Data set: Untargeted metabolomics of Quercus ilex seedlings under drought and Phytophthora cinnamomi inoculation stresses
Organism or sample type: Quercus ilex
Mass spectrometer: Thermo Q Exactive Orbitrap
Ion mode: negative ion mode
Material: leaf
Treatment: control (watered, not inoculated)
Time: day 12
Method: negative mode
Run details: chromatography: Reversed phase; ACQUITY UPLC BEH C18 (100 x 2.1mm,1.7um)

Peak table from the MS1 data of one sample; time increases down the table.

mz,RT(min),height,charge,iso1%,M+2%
210.0407,3.95,2.0e6,-,-,-
508.1006,3.95,1.4e6,2,50,-
864.1896,3.95,7.3e5,-,-,-
1017.2095,3.95,6.5e5,1,53,-
625.1156,3.95,6.4e5,2,83,-
409.1501,3.95,6.0e5,-,-,-
399.1506,3.95,5.8e5,-,-,-
577.6318,3.95,5.0e5,-,-,-
164.9568,3.96,3.8e6,-,-,-
419.0982,3.96,2.3e6,1,21,-
174.9559,3.96,1.8e6,-,-,-
407.0651,3.96,1.8e6,-,-,-
194.9463,3.96,1.8e6,-,-,-
720.6604,3.96,1.2e6,2,46,-
241.8919,3.96,8.6e5,-,-,-
221.9466,3.96,8.5e5,-,-,-
176.9358,3.96,8.4e5,-,-,-
519.1034,3.96,8.3e5,2,44,-
216.9282,3.96,7.9e5,-,-,-
517.1769,3.96,6.9e5,-,-,-
403.1241,3.96,6.6e5,-,-,-
232.9442,3.96,6.2e5,-,-,-
451.2184,3.96,5.3e5,-,-,-
395.1919,3.97,3.4e6,1,19,-
346.1139,3.97,2.9e6,1,14,-
612.0751,3.97,2.1e6,2,64,-
689.0697,3.97,2.0e6,2,72,-
418.1354,3.97,7.4e5,-,-,-
277.0715,3.97,6.9e5,-,-,-
609.1250,3.97,6.9e5,1,35,-
411.1296,3.97,5.7e5,-,-,-
112.9874,3.99,3.1e6,-,-,-
483.0781,3.99,1.9e6,1,22,-
689.1503,3.99,9.7e5,1,41,-
359.0983,3.99,5.9e5,-,-,-
100.9335,4.00,4.3e6,-,-,-
677.1262,4.00,1.7e6,1,42,-
455.0360,4.00,1.6e6,-,-,-
727.1934,4.00,1.5e6,1,28,-
635.0887,4.00,1.4e6,-,-,-
647.1381,4.00,1.1e6,1,32,-
295.0455,4.00,8.0e5,-,-,-
305.0666,4.00,5.1e5,-,-,-
407.0071,4.01,4.7e6,1,24,-
125.0240,4.01,3.1e6,1,9,-
109.0291,4.01,3.1e6,-,-,-
112.9895,4.01,2.2e6,-,-,-
191.0196,4.01,2.2e6,-,-,-
123.0447,4.01,2.1e6,-,-,-
286.7538,4.01,1.7e6,-,-,-
291.4176,4.01,1.6e6,-,-,-
165.0191,4.01,1.6e6,-,-,-
130.9440,4.01,1.5e6,-,-,-
115.9205,4.01,1.4e6,-,-,-
121.0292,4.01,1.3e6,-,-,-
313.0920,4.01,1.1e6,-,-,-
421.0232,4.01,1.1e6,-,-,-
587.1364,4.01,1.1e6,-,-,-
290.0885,4.01,9.8e5,-,-,-
783.0667,4.01,9.4e5,2,85,-
114.9339,4.01,9.4e5,-,-,-
580.1063,4.01,9.2e5,-,-,-
205.0504,4.01,7.1e5,-,-,-
164.0112,4.01,6.9e5,-,-,-
150.0320,4.01,6.3e5,-,-,-
187.0397,4.01,5.7e5,-,-,-
693.1431,4.01,4.9e5,-,-,-
869.2291,4.03,4.2e6,1,41,15
72.2693,4.03,3.7e6,-,-,-
385.0326,4.03,2.6e6,1,18,-
465.1039,4.03,2.1e6,1,38,-
117.9286,4.03,2.0e6,1,11,-
323.0326,4.03,2.0e6,-,-,-
891.1333,4.03,1.6e6,2,90,-
144.9233,4.03,1.5e6,-,-,-
132.9233,4.03,1.3e6,-,-,-
388.9965,4.03,1.3e6,-,-,-
632.0612,4.03,1.2e6,-,-,-
179.0348,4.03,1.1e6,-,-,-
133.0141,4.03,1.1e6,-,-,-
144.7899,4.03,1.0e6,-,-,-
149.0240,4.03,9.8e5,-,-,-
203.0711,4.03,9.2e5,-,-,-
221.0816,4.03,9.0e5,-,-,-
615.1280,4.03,7.5e5,-,-,-
481.1343,4.03,7.3e5,-,-,-
381.1759,4.03,7.3e5,-,-,-
546.1618,4.03,6.0e5,-,-,-
159.0449,4.03,5.9e5,-,-,-
422.0253,4.03,5.7e5,-,-,-
99.9256,4.03,5.1e5,-,-,-
72.5202,4.03,4.9e5,-,-,-
753.1661,4.03,4.8e5,-,-,-
463.0879,4.04,3.9e6,1,26,-
301.1035,4.04,2.7e6,-,-,-
110.9756,4.04,2.5e6,-,-,-
109.0294,4.04,2.5e6,-,-,-
409.0300,4.04,2.1e6,1,16,-
451.1240,4.04,1.6e6,-,-,-
401.0481,4.04,1.5e6,-,-,-
